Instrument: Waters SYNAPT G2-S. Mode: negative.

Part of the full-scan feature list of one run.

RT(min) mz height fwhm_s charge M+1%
1.29 302.033 8.2e2 6 - -
1.29 429.063 7.8e2 6 - -
1.29 286.060 7.7e2 8 - -
1.29 139.002 5.5e2 5 - -
1.29 206.988 5.2e2 5 - -
1.32 283.127 1.9e3 5 - -
1.32 334.077 8.4e2 8 - -
1.32 270.096 6.1e2 7 - -
1.32 482.113 5.6e2 8 - -
1.32 360.065 5.3e2 8 - -
1.32 256.080 5.2e2 6 - -
1.32 334.051 4.5e2 8 - -
1.32 532.161 4.2e2 19 - -
1.33 429.094 4.9e2 17 - -
1.33 162.042 4.2e2 7 - -
1.35 320.092 1.3e3 4 - -
1.35 274.038 9.1e2 19 - -
1.35 362.109 6.8e2 16 1 38
1.35 277.084 6.4e2 21 - -
1.35 219.983 6.0e2 17 - -
1.35 232.027 5.3e2 21 - -
1.35 327.050 4.8e2 10 - -
1.35 656.101 4.8e2 11 - -
1.35 304.071 4.2e2 25 - -
1.35 402.037 4.2e2 16 - -
1.35 497.081 4.1e2 20 - -
1.37 224.023 8.9e2 7 - -
1.37 319.066 7.6e2 4 - -
1.37 514.181 6.7e2 17 - -
1.37 243.104 5.7e2 14 - -
1.39 411.087 9.2e2 18 - -
1.39 166.910 6.3e2 9 - -
1.39 644.151 6.2e2 9 - -
1.39 190.043 4.1e2 20 - -
1.40 260.045 2.3e3 18 - -
1.40 103.040 2.1e3 17 - -
1.40 215.054 1.2e3 18 - -
1.40 229.069 1.2e3 6 - -
1.40 188.046 1.1e3 19 - -
1.40 409.191 1.0e3 5 - -
